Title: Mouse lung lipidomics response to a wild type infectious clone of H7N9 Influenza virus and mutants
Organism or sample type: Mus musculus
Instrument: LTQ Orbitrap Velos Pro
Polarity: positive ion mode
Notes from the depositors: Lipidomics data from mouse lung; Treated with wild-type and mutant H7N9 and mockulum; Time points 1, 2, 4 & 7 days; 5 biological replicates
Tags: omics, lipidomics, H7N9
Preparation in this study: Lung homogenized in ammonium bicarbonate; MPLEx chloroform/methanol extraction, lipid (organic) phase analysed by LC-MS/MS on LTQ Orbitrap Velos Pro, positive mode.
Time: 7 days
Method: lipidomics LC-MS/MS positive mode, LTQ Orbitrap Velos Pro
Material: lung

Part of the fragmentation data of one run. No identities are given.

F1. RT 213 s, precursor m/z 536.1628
mz,intensity
147.065,38
149.044,669
167.054,163
221.083,127
223.062,77
225.042,81
239.093,48
281.050,758
283.028,20
285.008,13
299.060,999
324.982,20
326.964,79
341.017,82
344.975,318
355.069,24
359.027,122
399.003,11
415.035,160

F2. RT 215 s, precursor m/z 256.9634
mz,intensity
95.105,73
169.841,93
174.069,59
180.940,59
185.133,716
186.075,114
187.111,160
196.931,145
198.070,74
199.117,191
211.217,170
212.938,160
215.159,168
215.977,281
222.262,77
225.197,289
229.123,110
238.204,173
239.043,999
240.195,187
241.087,122
248.990,63

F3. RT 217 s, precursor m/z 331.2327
mz,intensity
110.099,11
116.078,11
185.143,999
187.115,89
199.118,195
256.208,128
274.185,12

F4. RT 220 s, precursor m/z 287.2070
mz,intensity
155.202,118
159.166,14
172.057,25
173.109,16
177.016,358
200.864,15
205.115,28
211.071,15
217.118,13
227.054,144
228.121,15
231.145,13
242.104,18
242.924,13
245.136,18
245.876,27
251.123,16
255.135,999
256.090,57
269.256,196
270.246,112
270.860,14

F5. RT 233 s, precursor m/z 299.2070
mz,intensity
155.131,48
185.161,61
187.134,42
197.125,31
198.147,651
199.139,66
203.144,41
211.071,79
215.210,77
227.111,30
229.114,37
239.237,69
243.250,40
253.192,154
254.217,84
255.204,53
256.217,110
263.218,52
267.134,91
271.341,90
281.177,999
282.034,48

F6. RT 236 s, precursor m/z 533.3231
mz,intensity
316.354,31
332.748,21
342.086,38
369.238,34
376.350,29
404.209,38
432.278,223
434.288,23
470.356,105
471.539,31
472.902,26
475.100,83
487.434,141
488.330,999
489.239,48
492.038,26
498.245,153
501.273,72
515.343,199
516.299,949
517.061,22
525.254,89

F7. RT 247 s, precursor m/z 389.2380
mz,intensity
116.074,19
130.148,23
185.182,95
187.221,19
199.195,188
211.130,17
243.086,110
245.159,18
271.194,19
274.209,26
279.110,39
288.159,999
289.006,25
300.237,33
314.192,70
326.156,26
344.242,33
346.255,29
353.357,15
357.260,115
371.240,50
372.261,21

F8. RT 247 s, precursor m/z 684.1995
mz,intensity
149.044,257
167.054,55
194.907,26
211.258,24
221.083,393
223.061,43
225.042,282
239.093,189
246.050,27
266.993,40
281.050,141
285.008,231
299.060,172
341.016,593
355.068,666
359.027,999
366.666,27
400.983,67
418.994,35
429.086,336
474.996,34
566.450,28

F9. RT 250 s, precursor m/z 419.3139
mz,intensity
127.020,445
149.087,143
170.085,30
258.272,36
259.166,34
265.296,89
275.108,999
287.281,36
293.187,361
309.156,52
336.139,32
339.221,31
355.304,58
356.378,45
361.345,83
374.355,70
375.308,43
387.260,71
391.200,35
401.183,264
402.273,119
403.915,46

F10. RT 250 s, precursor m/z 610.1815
mz,intensity
149.044,251
150.043,42
221.083,260
222.084,137
239.094,157
240.094,48
266.997,45
281.050,117
282.051,98
285.008,280
286.009,197
299.060,192
300.061,175
345.975,50
355.068,727
356.069,999
400.983,66
401.981,121
415.039,53
416.035,133
419.993,93
426.324,39

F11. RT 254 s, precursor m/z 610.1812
mz,intensity
149.044,143
167.054,34
184.072,12
221.083,301
225.041,17
239.094,149
266.998,47
281.050,137
285.008,317
299.060,198
326.965,11
339.038,14
344.975,63
355.068,999
371.099,12
373.080,13
400.982,102
415.035,112
418.992,65
425.325,49

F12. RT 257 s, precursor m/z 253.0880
mz,intensity
111.100,29
123.094,31
139.131,86
146.976,25
149.186,24
155.005,30
161.166,24
165.151,42
175.067,87
179.172,54
193.200,58
195.095,196
197.131,82
199.182,25
207.182,185
208.967,42
210.078,43
211.136,161
215.267,34
221.104,78
235.150,999
236.140,121

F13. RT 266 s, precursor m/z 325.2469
mz,intensity
123.102,28
171.184,100
172.096,54
229.236,32
237.187,29
247.261,54
253.274,28
255.180,80
262.201,72
264.910,80
267.189,54
272.273,259
273.296,188
279.278,61
280.116,85
289.287,56
290.178,999
291.196,116
293.248,63
307.213,787
308.187,674
309.031,41

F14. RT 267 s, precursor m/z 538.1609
mz,intensity
149.044,999
150.044,144
151.041,294
167.054,265
169.050,71
221.083,91
223.063,111
225.040,106
239.094,61
281.050,599
282.050,220
283.047,584
299.061,809
300.061,323
301.058,932
328.964,63
343.016,94
344.975,189
345.975,125
346.973,384
361.025,163
417.032,292

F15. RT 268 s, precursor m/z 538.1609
mz,intensity
281.022,84
282.118,62
283.012,110
433.301,17
503.898,27
505.134,407
519.502,24
520.383,81
521.159,999
522.088,15

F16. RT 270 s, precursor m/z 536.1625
mz,intensity
147.065,37
149.044,582
167.055,146
221.083,109
223.062,107
225.041,45
239.094,64
281.050,806
283.027,15
297.081,18
299.060,999
326.964,50
341.016,99
344.974,241
355.069,21
359.027,146
398.999,14
415.035,438
503.106,24

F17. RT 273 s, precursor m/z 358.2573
mz,intensity
85.083,194
115.103,63
137.083,344
145.091,97
155.057,570
157.084,38
161.111,78
179.141,78
197.153,99
245.127,62
277.218,70
281.215,148
295.288,409
299.231,481
313.203,999
316.990,37
322.281,55
323.246,38
326.236,51
337.987,36
340.251,268
341.174,219

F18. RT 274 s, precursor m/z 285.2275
mz,intensity
141.118,14
143.130,140
185.129,999
185.827,20
197.141,35
201.143,40
227.157,17
228.172,119
229.213,14
239.223,12
240.251,17
242.174,32
243.182,36
253.254,23
267.147,110
268.086,21

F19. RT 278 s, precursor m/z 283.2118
mz,intensity
133.159,28
139.080,17
163.165,18
177.126,37
183.217,36
195.140,21
197.181,23
199.142,995
211.198,21
212.200,27
223.224,22
225.251,44
227.149,29
229.259,30
237.201,85
240.999,69
247.234,143
251.213,37
261.722,25
265.281,999
266.276,32
267.178,22

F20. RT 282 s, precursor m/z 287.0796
mz,intensity
128.087,57
145.052,23
177.062,999
177.812,66
187.194,65
208.232,35
217.244,40
228.195,28
230.212,45
231.113,49
234.146,22
241.141,43
242.253,111
243.012,30
244.017,51
245.282,37
251.158,41
254.256,44
255.129,67
259.259,28
269.228,390
270.218,270

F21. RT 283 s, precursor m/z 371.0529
mz,intensity
111.001,36
129.049,281
146.915,232
195.024,150
208.086,23
215.093,22
241.160,392
253.021,31
259.072,999
268.252,77
269.144,17
294.968,30
308.147,28
311.110,32
313.160,44
314.989,31
325.275,37
326.313,29
328.983,275
353.236,220
354.391,102
355.110,211

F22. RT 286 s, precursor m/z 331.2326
mz,intensity
99.001,16
110.094,24
174.928,39
176.973,28
185.076,999
185.903,28
187.138,161
199.132,145
251.773,13
252.966,268
254.053,11
254.971,192
256.289,128
268.197,20
271.256,99
273.134,10
285.278,13
286.277,59
290.228,16
299.233,42
313.266,158
314.198,55

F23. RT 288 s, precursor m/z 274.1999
mz,intensity
98.974,14
116.071,16
116.968,27
117.970,13
128.070,35
159.005,16
171.016,16
173.127,53
196.110,26
201.016,144
201.046,22
203.031,999
214.083,66
219.053,20
231.062,38

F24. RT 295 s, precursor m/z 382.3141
mz,intensity
103.067,899
135.133,71
175.157,546
250.167,216
251.273,169
266.328,75
301.134,252
305.276,107
308.186,76
315.958,133
319.232,203
322.320,179
323.260,147
325.106,173
336.243,105
337.284,999
341.052,77
350.315,114
354.135,186
364.363,861
365.393,378
372.869,92

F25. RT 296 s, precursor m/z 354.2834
mz,intensity
103.056,999
125.107,12
175.056,747
175.964,11
201.142,16
236.036,13
242.785,12
255.164,16
262.124,10
266.263,12
267.039,13
280.280,11
284.260,14
291.229,22
295.087,11
299.235,13
309.077,230
312.890,19
319.242,42
322.143,23
336.296,173
337.206,331

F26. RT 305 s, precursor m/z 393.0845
mz,intensity
149.088,61
149.939,76
151.072,54
154.891,232
169.083,25
171.111,28
239.227,90
280.168,57
281.115,38
295.302,32
316.313,32
319.302,31
330.101,25
333.213,37
336.976,999
337.919,41
347.283,30
348.299,39
349.255,27
357.316,63
361.183,56
375.188,282

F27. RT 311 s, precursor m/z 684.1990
mz,intensity
148.079,23
149.044,327
167.054,62
192.790,24
207.028,26
221.083,320
223.061,51
225.042,297
239.094,141
266.996,27
281.050,118
285.008,200
286.167,24
299.060,147
341.016,599
355.067,583
359.027,999
400.980,96
418.990,57
429.086,290
475.004,56
594.042,25

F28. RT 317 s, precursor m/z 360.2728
mz,intensity
85.112,275
103.053,35
135.094,29
139.100,25
144.103,24
144.962,442
157.034,47
163.135,112
181.133,203
199.109,131
269.195,30
272.203,41
283.159,429
297.211,160
300.135,49
301.147,999
302.047,43
314.385,46
315.128,399
324.986,60
342.232,150
343.183,179

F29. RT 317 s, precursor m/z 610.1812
mz,intensity
149.044,158
167.055,34
221.083,275
225.042,32
239.094,125
266.997,44
281.050,137
285.008,276
299.060,217
326.960,12
344.975,50
355.068,999
359.032,13
373.076,12
400.982,109
415.035,88
418.994,59
425.325,63
489.051,11

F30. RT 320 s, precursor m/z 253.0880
mz,intensity
111.150,86
125.152,78
137.093,55
147.070,64
151.138,83
163.127,35
175.070,136
177.056,61
181.086,31
183.046,28
193.071,243
195.035,292
197.120,85
209.033,47
210.223,51
211.084,130
217.217,248
221.153,27
225.157,56
235.113,999
236.142,140
241.875,55

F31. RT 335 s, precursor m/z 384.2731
mz,intensity
85.063,288
103.025,561
137.092,96
145.072,185
161.105,103
163.087,999
175.020,375
177.175,234
181.193,285
187.178,243
205.196,233
213.062,139
223.125,204
307.241,206
321.253,240
325.216,420
337.300,379
339.372,562
352.207,159
366.162,339
367.277,264
384.277,958

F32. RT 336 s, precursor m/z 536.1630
mz,intensity
147.065,34
149.044,547
167.055,121
221.083,124
223.062,91
225.042,42
239.094,57
281.050,734
283.028,15
297.081,16
299.060,999
326.964,51
341.016,108
344.975,224
355.068,29
359.027,162
415.035,429
476.868,14
494.873,10
503.103,21

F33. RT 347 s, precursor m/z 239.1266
mz,intensity
89.052,64
109.098,60
113.119,58
117.067,48
123.108,98
133.066,255
151.180,57
155.105,84
163.000,772
169.120,79
175.132,58
179.131,116
181.124,173
193.182,230
195.146,85
197.097,142
198.866,46
203.228,225
207.179,71
211.185,68
221.131,999
222.153,73

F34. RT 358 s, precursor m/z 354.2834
mz,intensity
103.061,999
119.116,10
175.058,754
255.174,10
267.126,19
291.220,29
294.227,16
301.242,20
308.234,14
309.271,48
310.959,20
318.316,23
319.272,33
336.303,150
337.246,324

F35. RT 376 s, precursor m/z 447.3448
mz,intensity
99.115,86
141.093,540
155.161,27
166.991,25
289.141,852
303.006,32
307.219,370
317.228,28
342.997,67
362.406,26
377.076,24
384.297,94
387.129,31
388.267,41
389.143,29
391.219,31
402.217,87
411.298,87
415.294,59
430.994,999
431.713,36
438.143,37

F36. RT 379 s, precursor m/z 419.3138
mz,intensity
127.080,646
133.006,28
149.062,274
167.083,53
275.191,999
279.178,39
293.244,383
298.178,48
305.356,48
314.059,28
317.271,30
337.282,40
356.292,78
358.884,29
361.283,50
362.915,39
374.312,120
375.072,62
382.968,47
384.111,80
401.312,281
402.249,94

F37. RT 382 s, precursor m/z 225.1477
mz,intensity
81.092,61
85.091,24
109.150,25
113.129,42
125.050,32
127.082,22
133.014,29
137.072,45
139.114,50
141.037,19
149.127,22
151.141,58
153.109,58
165.129,86
167.110,25
179.169,137
189.218,164
192.983,73
197.235,74
207.160,999
208.205,41
208.993,60

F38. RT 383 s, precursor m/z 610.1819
mz,intensity
149.044,154
167.055,37
221.083,273
225.042,23
239.093,132
266.997,39
268.980,15
281.050,146
285.008,272
299.060,187
344.973,42
355.068,999
373.082,10
400.983,109
415.034,85
418.995,51
425.324,82
489.054,17

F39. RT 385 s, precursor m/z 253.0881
mz,intensity
111.120,25
115.112,42
122.983,32
137.157,36
165.090,24
167.162,41
175.046,30
176.985,41
180.217,38
184.822,25
191.179,29
193.129,86
194.992,353
197.210,164
207.199,169
209.206,40
211.017,302
211.924,52
217.206,208
225.183,50
235.133,999
236.033,71

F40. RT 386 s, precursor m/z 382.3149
mz,intensity
103.033,999
175.107,540
175.985,42
185.098,64
248.262,42
278.090,56
284.306,109
286.339,44
297.109,52
319.316,68
322.104,130
324.233,86
325.160,44
329.273,48
336.205,65
337.308,785
339.183,54
346.208,72
347.211,96
350.096,91
364.325,797
365.286,152

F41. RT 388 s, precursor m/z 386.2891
mz,intensity
85.111,244
95.130,185
96.966,68
100.094,54
109.100,107
123.103,55
145.052,214
157.030,65
165.081,336
183.128,621
189.234,261
207.091,122
255.198,79
281.129,63
309.271,143
323.298,542
326.158,76
327.223,759
328.390,123
341.241,999
368.274,491
369.348,243

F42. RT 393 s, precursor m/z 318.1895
mz,intensity
112.990,200
155.104,15
157.048,10
203.110,12
208.976,11
215.135,28
255.188,42
257.956,25
259.078,28
260.126,28
261.119,15
273.066,69
282.157,17
283.234,16
287.969,17
300.152,113
301.122,999
301.736,35

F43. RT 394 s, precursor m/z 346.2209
mz,intensity
113.041,877
216.140,19
226.188,13
229.172,17
243.253,12
258.189,14
260.896,10
265.316,13
270.174,16
273.188,15
276.317,10
283.143,57
284.190,20
285.251,21
289.088,12
301.149,999
304.130,18
304.948,12
310.231,12
328.248,104
329.250,109

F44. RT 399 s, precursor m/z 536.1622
mz,intensity
104.106,33
147.065,41
149.044,604
167.055,127
184.072,58
185.076,10
221.083,128
223.062,98
225.042,56
239.094,61
281.050,751
283.029,17
299.060,999
326.964,68
341.016,99
344.975,250
355.069,22
359.027,148
399.005,10
415.035,397
476.867,10
503.104,11

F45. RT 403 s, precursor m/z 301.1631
mz,intensity
109.132,50
173.199,62
179.187,49
183.153,36
187.084,61
219.051,50
231.050,42
240.224,999
241.110,150
243.102,34
251.103,51
255.309,186
256.192,236
256.944,127
258.205,36
259.199,55
265.191,349
269.249,109
271.025,43
273.256,41
283.187,950
284.274,324

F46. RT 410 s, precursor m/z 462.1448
mz,intensity
113.070,14
169.108,11
271.159,10
313.083,11
339.153,11
341.419,15
342.834,12
365.269,11
381.244,32
388.344,14
399.299,73
416.357,12
417.191,117
427.356,16
430.282,14
444.025,147
445.099,999
446.172,13
453.351,11

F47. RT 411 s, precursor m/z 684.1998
mz,intensity
100.112,24
149.044,270
167.054,28
207.030,31
221.084,345
223.064,37
225.042,258
239.094,140
281.049,124
285.008,195
295.098,24
299.061,154
341.016,586
355.068,550
359.027,999
400.983,115
415.040,38
418.995,65
429.087,301
475.002,35
477.171,27
644.238,28

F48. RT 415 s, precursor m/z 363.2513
mz,intensity
149.039,170
195.125,80
198.131,22
233.175,46
247.088,999
265.123,321
274.310,27
275.071,21
289.271,22
299.238,42
300.173,49
302.966,84
305.283,32
317.301,49
318.357,77
319.099,43
327.152,56
331.357,44
333.231,51
334.678,27
345.189,500
346.151,104

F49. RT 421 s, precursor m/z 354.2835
mz,intensity
103.072,999
175.063,815
175.880,13
178.185,13
192.245,10
267.049,21
291.245,33
309.258,67
319.348,15
336.382,117
337.256,481

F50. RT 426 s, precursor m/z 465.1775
mz,intensity
213.137,26
255.230,50
259.079,74
331.167,28
369.255,10
377.176,56
387.239,697
388.373,24
405.319,24
407.144,13
409.176,752
419.423,16
420.427,15
429.264,17
433.198,999
433.983,31
446.395,50
447.317,129
448.157,75

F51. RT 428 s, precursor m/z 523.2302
mz,intensity
195.116,139
341.234,119
383.201,132
384.392,106
387.396,89
402.120,130
406.971,129
425.275,123
442.033,85
447.103,203
459.415,103
460.208,106
463.330,212
464.209,106
465.221,281
477.504,126
478.513,115
487.407,82
504.404,354
505.376,999
506.198,376
514.152,180

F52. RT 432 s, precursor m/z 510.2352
mz,intensity
117.010,20
179.046,15
181.025,15
184.072,17
313.118,22
321.027,32
331.129,622
369.181,98
377.090,288
387.192,681
409.116,203
433.152,999
447.167,28
465.178,486

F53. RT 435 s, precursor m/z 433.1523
mz,intensity
147.094,19
159.128,22
187.099,17
215.130,94
223.038,74
245.084,96
271.284,32
279.119,225
321.030,420
322.051,15
322.954,49
335.204,259
347.175,18
369.303,12
370.293,13
377.137,999
378.255,15
387.237,425
388.262,463
397.303,14
414.433,16
415.331,44

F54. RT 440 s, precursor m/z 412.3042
mz,intensity
85.110,277
121.111,85
123.131,77
135.022,241
144.039,77
144.950,195
149.166,188
189.218,110
191.155,772
205.208,92
209.211,241
215.223,203
233.215,234
251.208,160
335.316,363
349.324,308
353.225,572
367.260,999
376.331,79
377.287,97
394.300,459
395.394,668

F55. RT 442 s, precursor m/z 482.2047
mz,intensity
341.358,86
346.977,49
361.423,56
369.374,78
377.037,56
385.406,64
387.965,121
393.261,49
401.237,47
419.112,323
420.147,78
421.061,57
422.238,52
424.285,67
429.311,69
436.466,128
437.325,702
437.946,85
439.114,112
447.429,66
464.391,661
465.293,999

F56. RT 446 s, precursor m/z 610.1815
mz,intensity
128.106,17
149.044,167
167.055,40
184.072,14
221.083,288
225.042,23
239.094,127
266.998,46
268.979,13
281.050,155
285.008,293
299.060,210
326.963,14
344.975,48
355.068,999
359.027,12
373.077,17
400.983,111
415.035,81
418.995,66
425.324,82
489.052,19

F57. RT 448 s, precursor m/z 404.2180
mz,intensity
139.084,77
155.075,71
157.144,58
169.124,61
183.052,126
191.156,59
199.255,58
213.116,72
241.259,79
283.284,66
299.133,123
307.173,91
323.147,99
327.337,95
330.304,100
340.012,71
341.248,999
344.162,114
359.263,738
369.321,68
386.261,694
387.344,434

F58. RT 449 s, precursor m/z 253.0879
mz,intensity
105.100,31
109.133,26
115.070,27
119.135,30
123.109,67
137.034,35
151.055,72
165.124,67
169.038,46
174.995,50
179.133,47
193.083,37
195.031,182
197.145,133
207.137,125
209.141,50
211.031,399
217.148,289
221.136,58
225.219,83
235.136,999
236.057,51

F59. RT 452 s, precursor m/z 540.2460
mz,intensity
127.015,17
179.046,28
181.025,40
195.041,37
209.056,20
283.108,43
313.119,130
339.170,11
369.181,336
383.064,21
439.126,585
495.189,999

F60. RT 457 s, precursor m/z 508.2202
mz,intensity
115.075,43
122.081,166
129.928,31
155.010,44
211.215,28
234.988,30
251.210,30
255.314,27
275.206,30
321.672,27
326.391,33
407.100,999
463.161,435
501.603,30
